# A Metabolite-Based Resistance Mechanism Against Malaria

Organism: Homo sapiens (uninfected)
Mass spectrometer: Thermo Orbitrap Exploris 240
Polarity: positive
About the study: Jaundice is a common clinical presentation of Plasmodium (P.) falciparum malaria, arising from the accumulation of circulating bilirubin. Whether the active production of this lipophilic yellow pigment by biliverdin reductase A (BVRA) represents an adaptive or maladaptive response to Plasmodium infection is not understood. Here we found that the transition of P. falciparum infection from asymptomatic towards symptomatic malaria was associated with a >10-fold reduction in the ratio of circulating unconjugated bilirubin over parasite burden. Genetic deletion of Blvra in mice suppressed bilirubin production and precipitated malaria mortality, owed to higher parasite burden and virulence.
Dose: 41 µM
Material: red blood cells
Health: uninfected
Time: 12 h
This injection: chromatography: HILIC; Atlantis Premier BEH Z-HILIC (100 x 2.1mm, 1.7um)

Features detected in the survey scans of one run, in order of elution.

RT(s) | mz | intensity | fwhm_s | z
791 | 371.036 | 5.0e4 | 14 | -
792 | 190.957 | 1.4e5 | 19 | -
792 | 249.071 | 1.2e5 | 6 | -
792 | 275.934 | 7.8e4 | 42 | -
792 | 452.843 | 7.8e4 | 14 | -
793 | 332.884 | 9.7e4 | 17 | -
793 | 142.948 | 6.7e4 | 15 | -
794 | 431.072 | 4.7e5 | 6 | 1
794 | 293.907 | 6.4e4 | 18 | -
795 | 308.064 | 1.1e5 | 6 | -
796 | 218.984 | 1.1e5 | 45 | -
796 | 278.880 | 5.8e4 | 15 | -
798 | 890.882 | 1.2e5 | 6 | -
800 | 846.721 | 5.6e4 | 7 | -
803 | 84.081 | 5.2e5 | 9 | 1
803 | 89.097 | 2.5e5 | 9 | -
803 | 175.115 | 6.0e4 | 9 | -
804 | 130.086 | 4.1e5 | 7 | 1
804 | 136.106 | 1.4e5 | 6 | -
804 | 169.094 | 1.3e5 | 9 | -
804 | 399.983 | 5.8e4 | 7 | -
804 | 779.790 | 5.2e4 | 9 | -
804 | 779.608 | 7.9e4 | 6 | -
804 | 152.129 | 6.7e4 | 7 | -
804 | 132.076 | 5.2e4 | 43 | -
806 | 896.527 | 5.0e4 | 18 | -
807 | 843.554 | 6.7e4 | 5 | -
808 | 841.779 | 5.1e4 | 4 | -
809 | 273.253 | 7.0e4 | 28 | -
809 | 233.186 | 6.3e4 | 25 | -
809 | 708.510 | 5.3e4 | 14 | 1
810 | 375.321 | 2.0e5 | 35 | -
811 | 205.118 | 1.2e5 | 7 | -
811 | 262.906 | 7.1e4 | 15 | -
812 | 262.139 | 9.2e4 | 10 | -
812 | 759.451 | 9.1e4 | 4 | -
812 | 425.196 | 8.8e4 | 9 | -
812 | 249.045 | 5.7e4 | 7 | -
812 | 896.586 | 5.0e4 | 17 | -
813 | 278.880 | 5.2e4 | 16 | -
814 | 118.086 | 4.9e5 | 255 | -
814 | 194.117 | 4.5e5 | 53 | -
814 | 349.207 | 9.0e4 | 7 | -
815 | 757.150 | 9.9e4 | 9 | -
816 | 489.114 | 1.1e5 | 7 | -
816 | 857.167 | 7.3e4 | 10 | -
817 | 337.171 | 1.5e5 | 15 | -
819 | 844.441 | 5.5e4 | 6 | -
819 | 840.998 | 5.3e4 | 6 | -
820 | 374.301 | 1.2e5 | 10 | 1
821 | 103.123 | 8.0e4 | 47 | -
822 | 351.205 | 2.9e5 | 6 | 1
822 | 841.556 | 1.7e5 | 10 | 1
822 | 840.276 | 5.9e4 | 10 | -
822 | 857.768 | 5.5e4 | 8 | -
823 | 890.469 | 1.2e5 | 5 | -
823 | 799.105 | 9.7e4 | 6 | -
823 | 759.652 | 7.8e4 | 8 | -
824 | 72.081 | 4.0e5 | 11 | -
824 | 129.138 | 2.4e5 | 7 | -
824 | 759.401 | 1.2e5 | 9 | -
824 | 275.037 | 1.1e5 | 8 | -
824 | 757.351 | 1.1e5 | 9 | -
824 | 757.401 | 8.9e4 | 10 | -
824 | 385.145 | 8.5e4 | 7 | -
824 | 893.411 | 8.3e4 | 10 | -
824 | 401.110 | 8.3e4 | 6 | -
824 | 893.176 | 8.2e4 | 10 | -
824 | 893.529 | 7.0e4 | 5 | -
824 | 757.602 | 6.3e4 | 8 | -
824 | 779.335 | 6.2e4 | 11 | -
824 | 217.049 | 5.3e4 | 7 | -
824 | 843.388 | 5.3e4 | 13 | -
825 | 203.223 | 4.2e5 | 5 | 1
825 | 138.114 | 2.0e5 | 6 | -
825 | 265.187 | 1.5e5 | 6 | -
825 | 134.094 | 1.4e5 | 6 | -
825 | 483.122 | 1.3e5 | 7 | -
825 | 843.889 | 1.1e5 | 6 | -
825 | 146.162 | 1.0e5 | 5 | -
825 | 779.608 | 9.4e4 | 5 | -
825 | 177.061 | 8.4e4 | 7 | -
825 | 896.641 | 8.2e4 | 7 | -
825 | 852.139 | 7.5e4 | 5 | -
825 | 321.106 | 7.3e4 | 6 | -
825 | 121.087 | 6.9e4 | 7 | -
825 | 322.104 | 6.8e4 | 6 | -
825 | 112.112 | 6.7e4 | 6 | -
825 | 842.665 | 6.1e4 | 7 | -
825 | 420.081 | 6.0e4 | 7 | -
825 | 236.020 | 5.9e4 | 7 | -
825 | 842.777 | 5.9e4 | 16 | -
825 | 258.076 | 5.2e4 | 7 | -
826 | 373.014 | 1.1e5 | 11 | -
826 | 146.168 | 8.6e4 | 6 | -
826 | 155.079 | 7.6e4 | 8 | -
826 | 218.186 | 6.9e4 | 5 | -
826 | 759.501 | 6.6e4 | 13 | -
826 | 891.237 | 6.6e4 | 14 | -
826 | 842.498 | 5.4e4 | 6 | 3
827 | 147.162 | 1.4e5 | 7 | -
827 | 797.474 | 6.0e4 | 19 | -
828 | 184.073 | 3.0e5 | 84 | -
828 | 838.885 | 6.2e4 | 8 | -
828 | 850.336 | 6.1e4 | 9 | -
828 | 843.332 | 5.7e4 | 8 | -
828 | 844.552 | 5.5e4 | 31 | -
829 | 838.108 | 5.3e4 | 7 | -
830 | 799.685 | 5.2e4 | 9 | -
830 | 374.301 | 1.1e5 | 90 | 1
830 | 799.633 | 6.0e4 | 17 | -
833 | 896.525 | 5.7e4 | 18 | -
834 | 347.167 | 9.7e4 | 6 | -
834 | 894.055 | 5.1e4 | 8 | -
834 | 723.478 | 5.0e4 | 6 | -
835 | 796.789 | 8.1e4 | 5 | -
835 | 889.821 | 5.1e4 | 19 | -
836 | 505.153 | 6.3e4 | 7 | -
837 | 335.192 | 1.5e5 | 6 | 1
838 | 891.998 | 5.9e4 | 8 | -
839 | 840.277 | 5.2e4 | 7 | -
839 | 841.834 | 5.0e4 | 17 | -
842 | 796.157 | 5.9e4 | 4 | -
843 | 797.369 | 1.5e5 | 4 | -
843 | 842.777 | 8.6e4 | 7 | -
843 | 779.790 | 6.5e4 | 14 | -
843 | 796.209 | 8.1e4 | 10 | -
843 | 844.721 | 6.8e4 | 7 | -
844 | 891.176 | 1.3e5 | 7 | 1
846 | 608.088 | 1.7e5 | 8 | -
846 | 757.551 | 9.0e4 | 17 | -
846 | 842.665 | 8.5e4 | 15 | -
846 | 892.116 | 6.5e4 | 5 | -
846 | 888.175 | 6.4e4 | 17 | -
846 | 896.645 | 5.9e4 | 14 | -
846 | 798.474 | 5.8e4 | 8 | -
847 | 794.736 | 6.7e4 | 5 | -
848 | 759.451 | 1.7e5 | 6 | -
848 | 896.586 | 5.3e4 | 29 | -
849 | 757.501 | 1.3e5 | 7 | -
849 | 757.601 | 9.9e4 | 6 | -
849 | 840.944 | 6.5e4 | 10 | 1
849 | 794.577 | 6.3e4 | 5 | -
849 | 794.683 | 5.4e4 | 5 | -
849 | 279.093 | 5.3e4 | 105 | -
850 | 759.251 | 8.0e4 | 17 | -
850 | 846.942 | 5.9e4 | 8 | -
850 | 291.129 | 5.8e4 | 7 | -
850 | 897.879 | 5.6e4 | 5 | -
850 | 797.632 | 5.1e4 | 9 | -
851 | 319.161 | 2.8e5 | 7 | 1
851 | 842.332 | 8.8e4 | 10 | 2
851 | 844.001 | 7.5e4 | 9 | 1
851 | 799.945 | 6.6e4 | 20 | -
851 | 723.336 | 5.9e4 | 13 | -
851 | 757.050 | 5.2e4 | 29 | -
852 | 194.117 | 4.0e5 | 24 | -
852 | 796.421 | 5.3e4 | 13 | -
852 | 798.211 | 5.0e4 | 10 | -
853 | 842.054 | 7.3e4 | 6 | 2
853 | 842.888 | 7.2e4 | 8 | -
853 | 849.330 | 6.6e4 | 10 | -
853 | 462.194 | 5.3e4 | 6 | -
854 | 892.938 | 7.8e4 | 17 | -
854 | 796.154 | 6.7e4 | 7 | -
854 | 799.997 | 5.3e4 | 21 | -
855 | 723.288 | 9.8e4 | 7 | -
855 | 838.941 | 6.6e4 | 11 | -
855 | 798.999 | 5.1e4 | 21 | -
856 | 721.143 | 1.1e5 | 6 | -
856 | 846.775 | 8.5e4 | 25 | -
856 | 893.528 | 8.2e4 | 7 | -
856 | 843.331 | 7.8e4 | 11 | 1
856 | 721.192 | 6.7e4 | 25 | -
856 | 888.293 | 5.4e4 | 15 | -
856 | 721.383 | 5.3e4 | 8 | -
856 | 723.383 | 5.2e4 | 15 | -
857 | 846.720 | 6.6e4 | 12 | -
857 | 800.154 | 5.2e4 | 6 | -
857 | 800.104 | 5.0e4 | 16 | -
858 | 798.315 | 1.0e5 | 26 | -
858 | 850.445 | 7.0e4 | 21 | -
858 | 798.421 | 6.9e4 | 11 | -
858 | 760.097 | 5.2e4 | 8 | -
859 | 800.314 | 5.8e4 | 10 | -
861 | 799.159 | 2.5e5 | 4 | -
861 | 723.335 | 8.0e4 | 6 | -
861 | 721.477 | 7.7e4 | 14 | -
861 | 842.388 | 7.6e4 | 18 | -
861 | 844.609 | 7.5e4 | 6 | -
861 | 842.554 | 6.3e4 | 6 | -
861 | 838.106 | 5.7e4 | 7 | -
862 | 261.036 | 8.0e4 | 15 | -
862 | 850.223 | 6.5e4 | 16 | -
862 | 759.751 | 5.6e4 | 20 | -
862 | 844.056 | 5.4e4 | 28 | -
863 | 758.650 | 1.1e5 | 6 | -
863 | 894.231 | 9.2e4 | 16 | -
863 | 665.099 | 7.9e4 | 10 | -
863 | 801.419 | 7.8e4 | 6 | -
864 | 721.335 | 1.1e5 | 11 | -
864 | 894.053 | 7.1e4 | 7 | -
864 | 840.220 | 6.4e4 | 9 | -
864 | 842.110 | 6.2e4 | 6 | -
864 | 462.194 | 5.7e4 | 6 | -
864 | 850.279 | 5.0e4 | 13 | -
865 | 838.998 | 8.0e4 | 7 | -
865 | 756.999 | 7.6e4 | 12 | -
865 | 846.997 | 7.4e4 | 7 | -
865 | 888.176 | 7.3e4 | 6 | -
865 | 892.116 | 6.9e4 | 17 | -
865 | 796.316 | 6.5e4 | 17 | -
865 | 842.054 | 5.5e4 | 15 | -
866 | 846.886 | 1.1e5 | 9 | -
866 | 840.276 | 8.2e4 | 16 | -
866 | 857.869 | 6.5e4 | 18 | -
866 | 894.350 | 6.4e4 | 10 | -
866 | 796.368 | 5.2e4 | 26 | -
867 | 844.386 | 8.6e4 | 19 | -
867 | 723.192 | 8.4e4 | 17 | -
867 | 796.157 | 7.4e4 | 12 | -
867 | 234.144 | 7.4e4 | 5 | -
867 | 714.809 | 7.0e4 | 10 | -
867 | 844.329 | 5.2e4 | 10 | -
867 | 846.439 | 5.1e4 | 8 | -
868 | 894.525 | 9.9e4 | 8 | -
868 | 891.763 | 9.8e4 | 16 | -
868 | 799.737 | 9.6e4 | 9 | -
868 | 840.553 | 8.8e4 | 21 | -
868 | 890.058 | 8.4e4 | 7 | -
868 | 757.602 | 8.1e4 | 6 | -
868 | 721.287 | 6.7e4 | 24 | -
868 | 893.820 | 5.1e4 | 12 | -
869 | 891.821 | 9.1e4 | 14 | -
869 | 844.497 | 8.7e4 | 18 | -
869 | 896.822 | 5.0e4 | 11 | -
869 | 844.440 | 1.2e5 | 10 | -
869 | 798.051 | 9.3e4 | 11 | -
869 | 798.737 | 7.7e4 | 4 | -
870 | 843.890 | 2.2e5 | 4 | 1
870 | 721.239 | 9.6e4 | 16 | -
870 | 844.775 | 8.2e4 | 22 | -
870 | 802.524 | 6.1e4 | 7 | -
870 | 798.892 | 5.4e4 | 19 | -
870 | 848.104 | 5.4e4 | 6 | -
870 | 845.719 | 5.4e4 | 8 | -
870 | 848.996 | 5.2e4 | 6 | -
872 | 375.321 | 1.4e5 | 112 | 1
872 | 891.587 | 8.5e4 | 34 | -
872 | 799.685 | 7.2e4 | 22 | -
872 | 841.998 | 6.0e4 | 14 | -
872 | 889.643 | 5.6e4 | 6 | -
873 | 841.833 | 1.1e5 | 12 | 3
873 | 800.208 | 7.9e4 | 15 | -
873 | 800.472 | 7.4e4 | 17 | -
873 | 889.998 | 6.6e4 | 4 | -
873 | 846.163 | 6.6e4 | 12 | -
873 | 889.525 | 5.8e4 | 13 | -
874 | 757.651 | 1.0e5 | 9 | -
874 | 838.831 | 1.0e5 | 7 | -
874 | 759.702 | 9.1e4 | 9 | -
874 | 779.882 | 8.8e4 | 10 | -
874 | 842.444 | 7.7e4 | 25 | -
874 | 891.645 | 6.3e4 | 22 | -
874 | 843.163 | 6.0e4 | 9 | -
874 | 892.469 | 5.8e4 | 6 | -
874 | 894.644 | 5.3e4 | 5 | -
875 | 796.524 | 5.5e4 | 13 | -
875 | 799.942 | 5.5e4 | 15 | -
876 | 891.705 | 6.6e4 | 10 | -
876 | 896.703 | 5.8e4 | 18 | -
877 | 794.840 | 1.0e5 | 8 | -
877 | 891.880 | 9.9e4 | 14 | -
877 | 838.886 | 8.0e4 | 30 | -
877 | 885.632 | 7.3e4 | 12 | -
877 | 889.584 | 6.7e4 | 8 | -
877 | 889.465 | 6.7e4 | 6 | -
878 | 796.736 | 1.0e5 | 11 | -
878 | 892.175 | 8.6e4 | 13 | -
878 | 757.701 | 8.3e4 | 6 | -
878 | 797.788 | 7.7e4 | 6 | -
878 | 843.111 | 6.5e4 | 12 | -
878 | 891.410 | 5.7e4 | 11 | -
878 | 844.832 | 5.6e4 | 6 | -
878 | 714.724 | 5.0e4 | 13 | -
879 | 842.277 | 1.5e5 | 12 | -
879 | 796.419 | 9.2e4 | 15 | -
879 | 798.262 | 8.5e4 | 19 | -
879 | 799.999 | 7.9e4 | 15 | -
879 | 885.853 | 7.1e4 | 6 | -
879 | 797.841 | 5.7e4 | 9 | -
880 | 794.735 | 7.5e4 | 12 | -
880 | 844.663 | 7.0e4 | 34 | 1
880 | 837.328 | 6.9e4 | 10 | -
880 | 888.113 | 6.6e4 | 18 | -
880 | 756.649 | 6.6e4 | 7 | -
880 | 793.891 | 6.1e4 | 7 | -
880 | 843.054 | 5.8e4 | 8 | -
881 | 843.833 | 2.2e5 | 13 | -
881 | 801.313 | 9.3e4 | 6 | -
881 | 846.663 | 7.9e4 | 11 | 3
881 | 758.450 | 7.6e4 | 6 | -
881 | 797.633 | 6.9e4 | 8 | -
881 | 723.430 | 5.5e4 | 19 | -
881 | 838.719 | 5.4e4 | 21 | -
881 | 801.207 | 5.4e4 | 11 | -
882 | 757.601 | 1.3e5 | 16 | -
882 | 891.939 | 9.0e4 | 22 | -
882 | 799.892 | 8.6e4 | 15 | -
882 | 891.527 | 8.3e4 | 11 | -
882 | 885.521 | 6.7e4 | 11 | -
882 | 802.155 | 6.0e4 | 7 | -
882 | 895.465 | 5.3e4 | 7 | -
882 | 898.586 | 5.1e4 | 5 | -
882 | 839.110 | 1.2e5 | 7 | -
882 | 842.943 | 1.1e5 | 10 | -
882 | 844.942 | 1.0e5 | 7 | 2
882 | 837.829 | 9.7e4 | 14 | -
882 | 842.389 | 8.7e4 | 14 | -
882 | 896.346 | 7.5e4 | 7 | -
882 | 795.998 | 7.3e4 | 24 | -
882 | 850.389 | 6.0e4 | 7 | -
882 | 846.272 | 5.5e4 | 8 | -
882 | 857.067 | 5.5e4 | 15 | -
883 | 194.117 | 3.6e5 | 43 | -
883 | 840.943 | 1.2e5 | 22 | -
883 | 721.430 | 1.2e5 | 6 | -
883 | 894.407 | 1.0e5 | 6 | -
883 | 885.465 | 7.3e4 | 13 | -
883 | 794.893 | 6.9e4 | 11 | -
883 | 840.220 | 6.6e4 | 12 | -
883 | 844.219 | 5.3e4 | 21 | -
884 | 891.353 | 1.1e5 | 15 | -
884 | 849.161 | 5.8e4 | 8 | -
885 | 721.478 | 9.5e4 | 6 | -
885 | 802.420 | 8.9e4 | 6 | -
885 | 800.208 | 7.9e4 | 6 | -
885 | 798.052 | 7.3e4 | 14 | -
885 | 838.441 | 5.9e4 | 9 | -
885 | 845.163 | 5.3e4 | 6 | -
886 | 837.997 | 9.8e4 | 10 | -
886 | 449.076 | 8.0e4 | 6 | -
886 | 798.210 | 7.8e4 | 32 | -
886 | 838.166 | 7.6e4 | 9 | 2
886 | 888.175 | 7.5e4 | 21 | -
886 | 839.720 | 6.7e4 | 8 | -
886 | 759.850 | 6.7e4 | 6 | -
886 | 847.051 | 6.4e4 | 19 | -
887 | 427.094 | 4.6e5 | 6 | 1
887 | 431.101 | 4.2e5 | 6 | 1
887 | 842.221 | 1.5e5 | 14 | 2
887 | 796.473 | 1.1e5 | 22 | -
887 | 800.050 | 1.0e5 | 13 | -
887 | 802.208 | 9.0e4 | 17 | -
887 | 800.103 | 8.0e4 | 11 | -
887 | 850.107 | 7.5e4 | 6 | 3
888 | 800.155 | 1.2e5 | 10 | -
888 | 759.751 | 1.1e5 | 15 | -
888 | 844.776 | 1.1e5 | 11 | -
888 | 891.706 | 9.4e4 | 8 | -
888 | 894.349 | 9.2e4 | 12 | -
888 | 893.937 | 8.9e4 | 18 | -
888 | 714.641 | 7.8e4 | 15 | -
888 | 453.083 | 7.5e4 | 5 | -
888 | 759.049 | 6.3e4 | 7 | -
888 | 850.164 | 6.1e4 | 16 | -
888 | 897.106 | 5.7e4 | 6 | -
888 | 848.997 | 5.2e4 | 8 | 3
889 | 799.528 | 2.8e5 | 13 | -
889 | 723.240 | 1.2e5 | 10 | -
889 | 800.577 | 1.1e5 | 8 | -
889 | 758.650 | 5.2e4 | 6 | -
890 | 798.420 | 1.1e5 | 11 | -
890 | 844.165 | 1.0e5 | 8 | -
890 | 842.998 | 7.8e4 | 6 | -
890 | 796.103 | 6.9e4 | 10 | -
890 | 723.478 | 6.9e4 | 9 | -
890 | 890.293 | 6.2e4 | 8 | -
890 | 779.973 | 5.2e4 | 15 | -
891 | 74.097 | 1.8e5 | 6 | -
891 | 723.430 | 1.3e5 | 6 | -
891 | 892.233 | 1.2e5 | 15 | -
891 | 896.758 | 1.0e5 | 18 | -
891 | 779.882 | 7.8e4 | 14 | -
891 | 891.645 | 7.5e4 | 9 | -
891 | 796.051 | 7.2e4 | 27 | -
892 | 759.100 | 1.5e5 | 6 | -
892 | 892.352 | 1.3e5 | 7 | -
892 | 896.466 | 1.3e5 | 10 | -
892 | 891.938 | 9.6e4 | 10 | -
892 | 846.773 | 7.7e4 | 4 | -
893 | 723.192 | 1.1e5 | 17 | -
893 | 890.234 | 9.3e4 | 15 | -
893 | 797.580 | 9.1e4 | 11 | -
893 | 758.399 | 8.2e4 | 6 | -
893 | 840.887 | 7.2e4 | 19 | -
893 | 850.279 | 6.8e4 | 9 | -
893 | 839.109 | 6.7e4 | 7 | -
893 | 889.586 | 6.5e4 | 5 | -
893 | 800.366 | 5.8e4 | 6 | -
